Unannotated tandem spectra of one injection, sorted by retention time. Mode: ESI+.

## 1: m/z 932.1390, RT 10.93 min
97.080 ... 32
99.083 ... 73
117.090 ... 74
127.097 ... 28
157.100 ... 44
159.139 ... 46
175.131 ... 42
177.118 ... 33
186.122 ... 49
206.140 ... 48
216.145 ... 30
233.175 ... 76
273.190 ... 60
331.212 ... 39
331.257 ... 36
371.239 ... 39
389.247 ... 72
447.293 ... 67
505.328 ... 51
506.335 ... 45
561.359 ... 31
563.374 ... 80
593.474 ... 28
621.414 ... 91
622.420 ... 43
679.455 ... 74
681.454 ... 31
737.502 ... 120
795.544 ... 41
796.551 ... 43
853.565 ... 72
910.305 ... 29
911.623 ... 37
929.611 ... 274
930.613 ... 240
932.142 ... 1000

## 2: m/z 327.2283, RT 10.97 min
115.961 ... 125
118.971 ... 52
126.966 ... 55
134.987 ... 44
135.114 ... 49
176.880 ... 43
185.878 ... 45
192.873 ... 112
193.869 ... 44
194.870 ... 50
204.861 ... 42
210.884 ... 56
212.877 ... 94
215.888 ... 267
217.886 ... 86
218.881 ... 66
220.869 ... 71
222.859 ... 110
227.021 ... 57
228.890 ... 74
229.895 ... 60
230.887 ... 78
231.866 ... 46
233.899 ... 169
234.896 ... 50
238.886 ... 95
240.875 ... 49
243.884 ... 201
245.882 ... 69
251.099 ... 46
254.151 ... 51
258.889 ... 46
261.893 ... 56
263.044 ... 50
325.215 ... 75
327.228 ... 1000

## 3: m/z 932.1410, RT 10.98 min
99.080 ... 31
117.093 ... 98
118.094 ... 29
157.120 ... 53
158.130 ... 27
175.130 ... 40
186.123 ... 51
206.141 ... 53
215.142 ... 44
233.177 ... 43
273.186 ... 29
291.219 ... 32
302.212 ... 37
331.203 ... 36
389.247 ... 35
447.291 ... 85
448.294 ... 34
457.327 ... 23
505.333 ... 85
563.373 ... 66
564.378 ... 50
619.408 ... 23
621.418 ... 79
679.457 ... 56
680.448 ... 27
681.468 ... 28
737.502 ... 43
738.500 ... 43
795.539 ... 80
796.543 ... 23
853.577 ... 61
854.579 ... 29
911.619 ... 44
929.613 ... 179
930.618 ... 85
932.140 ... 1000

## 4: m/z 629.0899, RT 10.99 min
77.042 ... 67
115.078 ... 73
116.976 ... 55
117.092 ... 208
138.107 ... 55
157.106 ... 62
175.066 ... 63
184.908 ... 57
186.125 ... 173
224.066 ... 55
302.200 ... 55
313.197 ... 186
328.228 ... 56
331.213 ... 100
342.216 ... 55
350.221 ... 58
351.225 ... 87
371.235 ... 84
380.242 ... 71
389.248 ... 152
400.265 ... 69
409.773 ... 94
429.284 ... 79
447.290 ... 205
449.298 ... 57
467.307 ... 115
467.812 ... 68
505.336 ... 63
525.341 ... 59
563.368 ... 59
564.377 ... 84
583.896 ... 72
621.413 ... 83
622.416 ... 55
629.090 ... 1000

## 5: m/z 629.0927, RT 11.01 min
79.054 ... 68
101.084 ... 77
117.088 ... 68
157.121 ... 80
273.186 ... 54
313.194 ... 93
327.227 ... 92
351.210 ... 57
351.722 ... 107
379.239 ... 80
380.245 ... 180
389.250 ... 123
400.772 ... 59
409.266 ... 108
409.776 ... 61
429.273 ... 88
438.281 ... 197
447.292 ... 207
448.289 ... 79
459.076 ... 58
467.311 ... 109
467.805 ... 89
468.330 ... 56
496.823 ... 71
503.312 ... 76
505.332 ... 203
525.854 ... 62
563.366 ... 113
564.368 ... 59
583.392 ... 86
585.074 ... 61
618.976 ... 65
621.411 ... 80
629.092 ... 1000

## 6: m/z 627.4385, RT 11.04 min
115.077 ... 397
117.090 ... 558
175.132 ... 688
255.161 ... 352
273.172 ... 437
322.206 ... 643
327.222 ... 362
331.208 ... 362
342.222 ... 397
351.220 ... 633
371.236 ... 533
380.245 ... 623
380.741 ... 437
389.248 ... 839
409.265 ... 834
409.768 ... 729
438.289 ... 513
438.780 ... 437
447.290 ... 638
448.294 ... 367
496.338 ... 392
505.333 ... 613
563.376 ... 633
575.426 ... 397
595.117 ... 492
603.403 ... 447
622.421 ... 498
623.370 ... 452
624.033 ... 1000
624.369 ... 704
625.029 ... 352
625.337 ... 678
625.390 ... 367
625.491 ... 608

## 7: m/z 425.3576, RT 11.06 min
116.983 ... 156
133.025 ... 89
152.991 ... 118
153.021 ... 128
158.993 ... 201
167.034 ... 99
170.001 ... 110
170.995 ... 313
173.009 ... 174
174.990 ... 156
176.985 ... 89
177.005 ... 170
181.048 ... 189
184.985 ... 187
185.009 ... 223
187.007 ... 198
187.029 ... 133
189.003 ... 97
191.001 ... 204
195.067 ... 103
197.069 ... 126
198.997 ... 165
199.026 ... 148
203.024 ... 106
211.026 ... 96
225.090 ... 104
227.059 ... 126
227.093 ... 130
231.070 ... 124
309.978 ... 88
337.161 ... 107
341.197 ... 92
343.197 ... 154
362.211 ... 117
377.218 ... 101
425.358 ... 1000

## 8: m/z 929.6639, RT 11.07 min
117.090 ... 720
157.104 ... 408
157.122 ... 433
175.130 ... 825
177.123 ... 268
186.124 ... 443
206.140 ... 411
215.163 ... 271
233.176 ... 494
234.174 ... 376
235.159 ... 395
273.180 ... 898
291.214 ... 458
322.724 ... 264
331.207 ... 268
389.249 ... 646
429.289 ... 318
445.284 ... 312
447.290 ... 1000
505.334 ... 277
563.379 ... 904
564.376 ... 338
621.415 ... 930
622.421 ... 417
679.456 ... 806
680.469 ... 261
735.486 ... 271
737.498 ... 478
738.496 ... 299
795.541 ... 866
796.542 ... 350
853.580 ... 264
854.600 ... 363
880.578 ... 252
911.619 ... 325
912.627 ... 388

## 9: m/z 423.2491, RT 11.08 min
81.073 ... 405
98.959 ... 485
126.965 ... 425
140.982 ... 570
140.999 ... 350
151.004 ... 385
157.017 ... 500
158.994 ... 585
160.984 ... 470
167.036 ... 735
170.995 ... 775
173.009 ... 865
174.993 ... 615
181.000 ... 440
183.048 ... 530
184.981 ... 660
185.011 ... 1000
187.019 ... 500
189.004 ... 845
190.006 ... 450
190.999 ... 650
191.023 ... 350
199.023 ... 625
203.020 ... 570
215.045 ... 495
221.089 ... 355
223.097 ... 345
229.065 ... 395
241.076 ... 515
245.088 ... 370
287.127 ... 480
341.199 ... 795
359.209 ... 390
377.213 ... 630
377.271 ... 445
421.227 ... 975

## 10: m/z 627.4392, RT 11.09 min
99.082 ... 306
157.121 ... 306
176.133 ... 273
186.123 ... 266
233.171 ... 417
235.155 ... 247
301.140 ... 369
313.206 ... 332
322.207 ... 398
327.224 ... 502
333.206 ... 255
365.156 ... 251
378.900 ... 269
380.250 ... 384
387.225 ... 244
389.248 ... 325
397.969 ... 247
408.760 ... 266
413.989 ... 347
438.309 ... 273
447.290 ... 616
448.294 ... 288
449.299 ... 310
496.338 ... 542
505.340 ... 340
554.369 ... 247
564.369 ... 487
624.030 ... 1000
624.375 ... 332
625.041 ... 528
625.381 ... 808
625.431 ... 288

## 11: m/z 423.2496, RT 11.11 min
131.002 ... 287
131.049 ... 311
140.002 ... 355
143.000 ... 406
145.017 ... 368
146.978 ... 284
156.983 ... 378
157.014 ... 544
158.997 ... 355
159.033 ... 362
167.013 ... 287
168.045 ... 304
170.994 ... 821
173.008 ... 1000
174.992 ... 946
176.985 ... 344
177.006 ... 453
181.050 ... 514
183.045 ... 331
184.981 ... 595
185.010 ... 659
187.028 ... 321
189.005 ... 831
195.069 ... 388
198.998 ... 341
201.021 ... 466
203.021 ... 392
205.019 ... 311
227.058 ... 338
229.072 ... 294
273.096 ... 328
319.202 ... 294
341.192 ... 466
343.218 ... 277
377.222 ... 521
421.233 ... 378

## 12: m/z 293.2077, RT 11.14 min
97.062 ... 69
97.959 ... 58
98.963 ... 105
100.962 ... 78
107.086 ... 77
115.963 ... 1000
117.960 ... 632
119.956 ... 132
127.070 ... 66
128.964 ... 61
133.061 ... 60
133.974 ... 365
135.972 ... 98
143.961 ... 59
145.050 ... 83
145.964 ... 65
153.124 ... 76
158.001 ... 64
168.994 ... 78
179.068 ... 59
181.172 ... 60
195.149 ... 67
199.870 ... 63
200.151 ... 61
209.884 ... 76
211.946 ... 226
213.947 ... 68
215.873 ... 60
229.739 ... 85
229.955 ... 115
231.958 ... 128
233.020 ... 59
233.065 ... 76
239.894 ... 66
291.210 ... 58
291.261 ... 83

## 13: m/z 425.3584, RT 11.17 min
53.963 ... 96
100.970 ... 132
116.972 ... 103
128.130 ... 107
129.007 ... 106
131.000 ... 192
132.998 ... 109
143.001 ... 181
158.997 ... 141
160.992 ... 159
165.019 ... 163
167.037 ... 119
170.994 ... 335
171.028 ... 98
172.987 ... 133
174.992 ... 250
176.985 ... 120
181.048 ... 130
185.012 ... 138
186.980 ... 94
187.008 ... 121
189.004 ... 198
190.015 ... 113
195.072 ... 117
199.001 ... 235
201.018 ... 140
203.022 ... 109
207.030 ... 184
213.041 ... 229
214.055 ... 95
227.060 ... 94
237.115 ... 141
243.094 ... 112
253.081 ... 159
341.197 ... 109
425.356 ... 1000

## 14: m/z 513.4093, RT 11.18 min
97.105 ... 73
140.073 ... 65
153.016 ... 67
156.965 ... 77
157.035 ... 63
157.100 ... 68
171.003 ... 64
172.138 ... 79
196.031 ... 61
200.973 ... 57
202.965 ... 59
207.012 ... 70
213.093 ... 63
228.232 ... 56
251.011 ... 58
256.260 ... 116
257.264 ... 130
277.131 ... 77
283.259 ... 100
307.022 ... 60
324.072 ... 57
325.211 ... 68
325.279 ... 67
327.222 ... 62
328.358 ... 58
329.176 ... 57
341.214 ... 74
344.235 ... 61
345.140 ... 64
348.193 ... 71
363.775 ... 57
401.200 ... 57
435.398 ... 62
511.416 ... 60
511.780 ... 64
513.409 ... 1000

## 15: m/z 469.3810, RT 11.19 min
139.005 ... 51
153.022 ... 48
159.017 ... 62
167.033 ... 47
179.073 ... 53
183.069 ... 55
185.011 ... 159
186.981 ... 50
187.047 ... 53
189.002 ... 69
195.066 ... 58
200.999 ... 55
214.046 ... 63
215.036 ... 76
226.043 ... 49
227.059 ... 50
231.053 ... 50
251.130 ... 52
255.090 ... 54
284.127 ... 66
287.238 ... 59
296.146 ... 49
301.178 ... 59
337.160 ... 57
338.087 ... 49
339.166 ... 84
341.180 ... 100
351.916 ... 51
352.117 ... 56
388.020 ... 47
393.963 ... 54
395.183 ... 53
421.254 ... 72
424.362 ... 50
467.259 ... 72
469.385 ... 1000

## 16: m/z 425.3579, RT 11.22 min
128.964 ... 112
141.026 ... 116
142.080 ... 112
142.997 ... 198
145.018 ... 98
156.992 ... 110
158.970 ... 131
158.995 ... 99
160.990 ... 236
162.985 ... 145
170.994 ... 307
172.992 ... 130
173.012 ... 174
174.986 ... 220
175.997 ... 107
176.985 ... 173
181.050 ... 135
184.984 ... 232
185.013 ... 265
185.988 ... 100
187.006 ... 187
189.008 ... 187
192.973 ... 100
197.059 ... 158
198.998 ... 195
199.027 ... 325
203.018 ... 162
210.011 ... 114
213.041 ... 135
217.038 ... 100
229.066 ... 99
245.082 ... 110
341.196 ... 186
342.199 ... 181
361.980 ... 99
425.357 ... 1000

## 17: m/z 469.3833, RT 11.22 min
97.064 ... 55
100.966 ... 53
133.980 ... 59
135.080 ... 50
157.013 ... 53
170.097 ... 55
170.991 ... 48
173.028 ... 49
174.992 ... 61
187.010 ... 51
189.004 ... 101
192.101 ... 60
193.186 ... 49
195.088 ... 59
199.000 ... 49
199.032 ... 53
201.019 ... 52
202.022 ... 49
205.013 ... 55
215.033 ... 56
228.058 ... 57
231.034 ... 49
241.034 ... 62
253.065 ... 55
254.084 ... 55
294.155 ... 52
295.090 ... 52
317.043 ... 62
327.149 ... 55
339.184 ... 52
383.133 ... 55
413.265 ... 61
421.072 ... 49
441.120 ... 49
467.564 ... 54
469.384 ... 1000

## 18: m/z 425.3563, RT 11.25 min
96.091 ... 108
98.961 ... 109
117.958 ... 129
128.980 ... 159
131.001 ... 157
132.995 ... 146
141.021 ... 157
142.999 ... 129
149.047 ... 88
152.998 ... 119
153.022 ... 98
158.995 ... 205
160.992 ... 109
167.033 ... 96
170.994 ... 239
172.989 ... 115
173.011 ... 343
174.995 ... 114
181.049 ... 112
184.985 ... 162
185.008 ... 107
189.009 ... 211
195.065 ... 118
199.002 ... 110
199.030 ... 265
203.026 ... 100
213.021 ... 112
227.059 ... 143
237.112 ... 93
339.191 ... 93
341.198 ... 98
343.192 ... 107
348.004 ... 91
379.175 ... 123
379.969 ... 102
425.358 ... 1000

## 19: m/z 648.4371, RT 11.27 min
99.084 ... 89
157.119 ... 83
186.122 ... 116
244.161 ... 80
329.169 ... 113
331.218 ... 139
332.216 ... 74
351.229 ... 75
351.718 ... 84
371.236 ... 97
380.246 ... 98
382.137 ... 78
389.246 ... 148
400.258 ... 112
408.253 ... 109
409.272 ... 169
437.990 ... 90
438.787 ... 125
447.292 ... 115
448.285 ... 184
496.822 ... 120
505.336 ... 90
525.345 ... 96
554.871 ... 114
561.352 ... 135
563.363 ... 150
564.392 ... 112
612.406 ... 95
645.448 ... 85
645.486 ... 138
646.486 ... 122
648.439 ... 1000

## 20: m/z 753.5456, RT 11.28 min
185.038 ... 101
205.117 ... 77
209.110 ... 73
247.202 ... 84
269.093 ... 64
283.273 ... 62
291.234 ... 54
293.143 ... 70
321.226 ... 81
321.254 ... 60
327.282 ... 51
355.182 ... 81
368.174 ... 66
380.166 ... 53
399.231 ... 62
419.214 ... 51
437.191 ... 67
453.251 ... 65
466.005 ... 73
467.309 ... 52
480.573 ... 53
483.293 ... 119
484.301 ... 69
489.297 ... 68
513.891 ... 51
577.473 ... 66
581.273 ... 52
589.471 ... 54
602.349 ... 52
663.377 ... 54
705.578 ... 57
711.383 ... 77
713.432 ... 59
750.484 ... 58
751.608 ... 67
753.545 ... 1000

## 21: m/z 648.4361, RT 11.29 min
108.088 ... 45
113.132 ... 41
175.131 ... 57
186.127 ... 80
247.834 ... 45
322.702 ... 62
331.207 ... 60
343.218 ... 48
389.253 ... 84
409.762 ... 69
410.272 ... 61
429.276 ... 62
438.288 ... 106
438.790 ... 61
446.287 ... 43
447.287 ... 98
467.306 ... 85
467.800 ... 66
496.330 ... 118
505.339 ... 54
506.331 ... 48
507.319 ... 41
516.332 ... 54
525.348 ... 55
525.855 ... 70
526.854 ... 59
563.371 ... 47
564.365 ... 55
574.384 ... 70
583.382 ... 55
621.406 ... 56
643.505 ... 42
646.483 ... 76
648.439 ... 1000

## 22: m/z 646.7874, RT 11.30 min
87.042 ... 251
108.087 ... 239
117.089 ... 311
157.125 ... 352
175.138 ... 224
186.123 ... 358
233.173 ... 478
263.136 ... 227
313.195 ... 466
343.224 ... 475
380.245 ... 504
389.252 ... 561
390.958 ... 254
409.259 ... 224
409.759 ... 352
429.275 ... 239
438.278 ... 481
445.286 ... 245
446.295 ... 281
447.289 ... 1000
467.809 ... 254
496.332 ... 406
496.824 ... 367
505.334 ... 845
525.339 ... 269
554.369 ... 779
563.375 ... 388
582.873 ... 224
621.414 ... 376
622.414 ... 302
639.935 ... 227
640.056 ... 227

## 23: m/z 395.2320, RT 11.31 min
114.963 ... 161
116.977 ... 174
119.957 ... 127
126.969 ... 315
128.963 ... 182
130.999 ... 301
132.996 ... 126
140.000 ... 148
140.985 ... 189
147.010 ... 134
152.995 ... 236
155.003 ... 188
155.036 ... 171
156.979 ... 236
157.014 ... 129
158.996 ... 158
167.013 ... 180
169.006 ... 127
170.994 ... 435
174.989 ... 1000
176.981 ... 194
184.986 ... 221
185.008 ... 210
186.984 ... 132
187.022 ... 187
189.005 ... 448
191.001 ... 146
199.003 ... 381
199.023 ... 205
201.045 ... 132
205.016 ... 128
211.145 ... 195
229.075 ... 137
237.885 ... 124
313.164 ... 187
322.260 ... 125

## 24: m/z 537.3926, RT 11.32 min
158.959 ... 28
167.939 ... 44
169.123 ... 32
174.861 ... 31
191.898 ... 30
195.070 ... 25
199.003 ... 47
211.078 ... 25
215.045 ... 29
224.107 ... 25
241.244 ... 40
243.094 ... 29
256.263 ... 46
257.961 ... 25
283.250 ... 26
284.295 ... 30
297.128 ... 25
301.220 ... 25
306.114 ... 28
311.290 ... 30
327.226 ... 43
359.812 ... 35
363.809 ... 26
369.239 ... 29
374.017 ... 25
375.056 ... 63
399.045 ... 26
408.792 ... 29
410.047 ... 26
413.241 ... 26
425.657 ... 26
427.180 ... 28
493.430 ... 30
535.251 ... 31
535.320 ... 129
537.393 ... 1000

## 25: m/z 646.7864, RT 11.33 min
157.101 ... 461
186.122 ... 414
313.198 ... 455
322.211 ... 256
331.206 ... 603
342.227 ... 364
380.245 ... 266
380.752 ... 330
389.250 ... 569
409.265 ... 643
437.280 ... 303
438.282 ... 522
438.794 ... 377
447.296 ... 690
448.284 ... 296
467.299 ... 643
467.810 ... 492
496.328 ... 252
505.334 ... 603
525.345 ... 269
554.361 ... 394
563.370 ... 892
574.387 ... 252
582.571 ... 266
583.394 ... 354
603.906 ... 266
612.401 ... 273
621.417 ... 1000
641.927 ... 256

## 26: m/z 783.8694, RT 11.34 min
87.046 ... 128
99.082 ... 125
117.089 ... 195
157.101 ... 213
173.152 ... 355
186.122 ... 149
313.192 ... 229
351.226 ... 122
371.753 ... 130
380.241 ... 136
389.246 ... 154
409.268 ... 304
438.280 ... 259
438.785 ... 168
447.297 ... 139
467.304 ... 209
487.825 ... 117
495.322 ... 253
496.841 ... 184
497.341 ... 179
505.326 ... 138
506.335 ... 138
525.350 ... 142
537.372 ... 157
546.359 ... 136
554.367 ... 142
582.370 ... 122
583.379 ... 339
612.907 ... 249
661.453 ... 126
679.453 ... 205
737.510 ... 150
781.356 ... 126
783.870 ... 1000

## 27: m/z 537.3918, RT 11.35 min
89.062 ... 20
97.103 ... 17
116.983 ... 16
124.083 ... 17
161.137 ... 25
175.020 ... 18
181.955 ... 20
190.894 ... 17
200.979 ... 17
211.090 ... 15
211.142 ... 17
231.061 ... 15
232.138 ... 15
235.164 ... 19
266.884 ... 16
266.926 ... 17
271.941 ... 21
303.833 ... 16
306.956 ... 16
311.132 ... 16
318.805 ... 20
326.089 ... 19
327.228 ... 16
355.894 ... 15
363.796 ... 19
369.201 ... 39
377.783 ... 17
380.802 ... 18
381.796 ... 19
388.889 ... 17
399.251 ... 17
408.790 ... 27
443.411 ... 17
455.212 ... 16
535.320 ... 97
537.392 ... 1000

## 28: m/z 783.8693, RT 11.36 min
99.082 ... 205
115.112 ... 188
117.095 ... 193
157.099 ... 119
173.150 ... 175
187.128 ... 133
231.197 ... 140
233.169 ... 252
311.227 ... 118
313.198 ... 163
351.219 ... 174
379.651 ... 143
380.746 ... 185
409.260 ... 165
429.284 ... 252
438.289 ... 436
438.790 ... 154
447.292 ... 223
467.308 ... 223
467.822 ... 124
495.321 ... 141
496.324 ... 248
496.839 ... 165
505.334 ... 238
517.344 ... 119
525.339 ... 177
525.857 ... 135
537.392 ... 172
554.374 ... 175
583.376 ... 138
641.425 ... 150
679.459 ... 152
680.469 ... 129
737.494 ... 130
738.500 ... 154
783.871 ... 1000

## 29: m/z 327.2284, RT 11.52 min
115.965 ... 138
118.970 ... 121
124.997 ... 76
128.961 ... 107
143.091 ... 105
158.966 ... 81
177.865 ... 91
192.872 ... 130
194.868 ... 87
195.866 ... 86
205.884 ... 109
210.883 ... 132
215.889 ... 337
216.889 ... 125
217.884 ... 129
219.018 ... 85
220.868 ... 123
228.897 ... 92
230.867 ... 177
233.901 ... 545
234.901 ... 95
235.895 ... 173
236.894 ... 87
238.878 ... 77
240.878 ... 97
242.877 ... 95
243.882 ... 184
244.152 ... 76
245.887 ... 97
246.882 ... 89
256.259 ... 98
256.884 ... 85
261.895 ... 145
296.183 ... 76
325.211 ... 170
327.228 ... 1000

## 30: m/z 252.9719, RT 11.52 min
59.988 ... 90
71.949 ... 114
94.898 ... 75
95.082 ... 121
98.892 ... 79
98.959 ... 129
107.082 ... 107
107.995 ... 79
115.060 ... 193
115.963 ... 1000
116.970 ... 75
117.890 ... 55
117.959 ... 651
118.954 ... 86
119.086 ... 108
119.957 ... 346
121.062 ... 83
125.957 ... 88
126.967 ... 103
127.961 ... 79
133.976 ... 66
135.972 ... 121
142.977 ... 75
155.968 ... 103
176.991 ... 88
179.094 ... 118
185.005 ... 118
195.085 ... 79
205.131 ... 68
210.129 ... 140
210.149 ... 81
212.232 ... 153
212.258 ... 64
223.111 ... 101
229.965 ... 99

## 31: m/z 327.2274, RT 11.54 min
74.941 ... 84
115.963 ... 109
116.968 ... 237
117.961 ... 102
118.966 ... 126
126.970 ... 90
133.974 ... 157
194.868 ... 90
210.888 ... 127
212.879 ... 228
213.876 ... 170
214.882 ... 90
215.887 ... 300
216.893 ... 190
217.884 ... 259
220.871 ... 207
228.897 ... 155
230.866 ... 156
230.894 ... 134
231.873 ... 125
232.861 ... 89
233.901 ... 200
234.905 ... 142
235.894 ... 141
238.877 ... 163
240.872 ... 94
242.869 ... 92
243.884 ... 145
244.872 ... 96
245.885 ... 95
246.911 ... 113
256.889 ... 145
261.895 ... 129
263.892 ... 90
325.210 ... 226
327.227 ... 1000

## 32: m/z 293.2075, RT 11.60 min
76.933 ... 43
82.067 ... 75
105.067 ... 59
106.072 ... 44
108.078 ... 54
115.964 ... 694
116.971 ... 135
117.918 ... 44
117.959 ... 1000
119.955 ... 202
121.101 ... 45
125.957 ... 49
126.969 ... 46
128.964 ... 47
132.944 ... 45
133.977 ... 75
137.069 ... 47
147.116 ... 62
149.095 ... 52
150.101 ... 51
160.968 ... 58
167.952 ... 63
173.138 ... 53
174.995 ... 45
199.867 ... 64
208.859 ... 45
208.973 ... 49
211.941 ... 100
212.079 ... 61
216.875 ... 50
229.957 ... 79
231.951 ... 45
234.890 ... 95
240.892 ... 48
252.973 ... 44
291.267 ... 70

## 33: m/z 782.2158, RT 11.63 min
99.079 ... 431
115.076 ... 350
117.090 ... 484
175.130 ... 447
313.203 ... 789
342.216 ... 419
380.243 ... 870
389.249 ... 711
390.247 ... 402
409.261 ... 1000
409.757 ... 370
437.189 ... 443
438.283 ... 829
447.292 ... 675
448.305 ... 411
467.307 ... 703
467.808 ... 345
496.333 ... 354
505.335 ... 642
525.344 ... 898
525.846 ... 358
554.358 ... 622
554.871 ... 471
563.371 ... 708
564.375 ... 435
583.388 ... 431
583.884 ... 362
584.380 ... 358
603.408 ... 492
612.915 ... 435
622.414 ... 362
640.921 ... 561
641.427 ... 337
679.465 ... 358
737.494 ... 451
738.494 ... 423

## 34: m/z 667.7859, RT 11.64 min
117.091 ... 203
157.100 ... 90
234.174 ... 116
244.161 ... 95
255.058 ... 89
284.811 ... 97
307.991 ... 95
311.289 ... 88
327.239 ... 90
329.241 ... 108
331.211 ... 129
343.219 ... 127
352.225 ... 82
371.247 ... 152
373.224 ... 124
380.243 ... 172
389.249 ... 116
408.759 ... 84
429.277 ... 97
438.284 ... 125
438.792 ... 126
448.289 ... 131
496.321 ... 126
503.319 ... 116
505.335 ... 108
553.892 ... 85
563.386 ... 95
621.418 ... 129
622.064 ... 93
667.785 ... 1000

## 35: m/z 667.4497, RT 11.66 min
186.122 ... 107
293.684 ... 81
312.297 ... 84
313.193 ... 67
317.039 ... 66
331.214 ... 122
351.224 ... 137
351.721 ... 65
352.232 ... 68
366.151 ... 85
371.232 ... 96
380.246 ... 225
389.246 ... 261
409.765 ... 184
438.780 ... 79
445.268 ... 98
447.292 ... 196
448.291 ... 78
458.300 ... 67
496.262 ... 88
505.333 ... 211
506.328 ... 84
511.443 ... 70
525.848 ... 65
554.373 ... 96
563.375 ... 102
621.423 ... 120
622.420 ... 98
661.768 ... 66
667.450 ... 1000

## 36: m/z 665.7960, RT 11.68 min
117.089 ... 266
175.134 ... 406
186.120 ... 244
255.166 ... 445
273.166 ... 253
313.219 ... 240
331.213 ... 357
371.239 ... 308
380.247 ... 380
380.747 ... 299
389.249 ... 367
409.262 ... 325
438.285 ... 565
438.786 ... 289
447.292 ... 1000
467.302 ... 286
468.312 ... 341
495.262 ... 428
495.317 ... 289
496.329 ... 396
496.825 ... 257
503.326 ... 315
505.327 ... 490
525.849 ... 286
554.870 ... 247
564.372 ... 279
621.408 ... 435
622.420 ... 308

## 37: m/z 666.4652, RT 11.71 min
99.081 ... 396
117.091 ... 350
118.095 ... 283
157.103 ... 340
175.133 ... 273
186.126 ... 350
233.181 ... 249
331.208 ... 243
351.221 ... 607
365.133 ... 233
371.235 ... 278
389.247 ... 1000
400.749 ... 315
409.267 ... 545
409.764 ... 505
430.288 ... 313
437.189 ... 249
438.289 ... 409
438.781 ... 294
447.290 ... 866
467.311 ... 275
495.327 ... 251
496.270 ... 227
496.331 ... 313
496.831 ... 569
505.336 ... 254
525.354 ... 270
545.365 ... 249
554.371 ... 292
621.407 ... 374
622.418 ... 243

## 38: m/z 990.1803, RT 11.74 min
99.083 ... 83
115.075 ... 67
117.095 ... 70
124.036 ... 62
175.137 ... 88
178.122 ... 60
186.121 ... 70
215.152 ... 58
233.184 ... 96
235.161 ... 62
264.176 ... 64
291.213 ... 58
332.232 ... 59
389.258 ... 79
390.255 ... 60
447.293 ... 108
448.302 ... 77
505.336 ... 107
559.431 ... 64
563.376 ... 110
564.370 ... 73
621.415 ... 85
622.435 ... 70
623.423 ... 99
679.456 ... 123
737.496 ... 88
795.549 ... 154
839.230 ... 56
853.573 ... 75
854.595 ... 71
910.660 ... 62
911.615 ... 93
913.647 ... 61
969.670 ... 67
970.663 ... 132
990.186 ... 1000

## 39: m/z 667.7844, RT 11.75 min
117.091 ... 62
117.963 ... 37
175.128 ... 43
186.127 ... 52
215.145 ... 53
233.175 ... 79
313.203 ... 58
331.206 ... 68
351.220 ... 55
371.240 ... 93
380.242 ... 89
389.251 ... 176
409.266 ... 99
437.281 ... 39
438.288 ... 115
439.295 ... 35
445.277 ... 44
447.295 ... 170
467.310 ... 84
467.802 ... 45
469.306 ... 45
505.333 ... 65
506.328 ... 63
525.348 ... 67
545.867 ... 38
563.375 ... 88
565.378 ... 38
612.412 ... 40
621.415 ... 50
622.417 ... 64
632.427 ... 59
662.194 ... 46
667.787 ... 1000

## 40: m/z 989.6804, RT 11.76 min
115.075 ... 181
117.090 ... 66
157.117 ... 118
175.130 ... 115
176.140 ... 66
186.120 ... 123
215.147 ... 136
233.175 ... 68
244.162 ... 101
273.193 ... 113
273.217 ... 68
302.715 ... 65
313.200 ... 115
331.198 ... 66
332.258 ... 69
389.244 ... 86
390.250 ... 113
445.271 ... 67
487.320 ... 89
505.331 ... 92
543.152 ... 66
563.370 ... 152
621.423 ... 79
622.417 ... 76
668.125 ... 93
679.459 ... 231
679.521 ... 67
680.462 ... 88
737.500 ... 71
738.496 ... 138
795.533 ... 152
796.540 ... 200
824.324 ... 72
853.584 ... 112
987.181 ... 72
989.682 ... 1000

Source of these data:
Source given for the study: environmental samples
Acquired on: maXis
Study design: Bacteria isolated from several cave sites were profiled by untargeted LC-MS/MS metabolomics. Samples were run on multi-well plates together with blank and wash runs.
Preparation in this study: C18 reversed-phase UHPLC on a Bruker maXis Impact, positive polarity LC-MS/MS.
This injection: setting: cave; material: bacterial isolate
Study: Cave Bacteria Metabolic Profiling
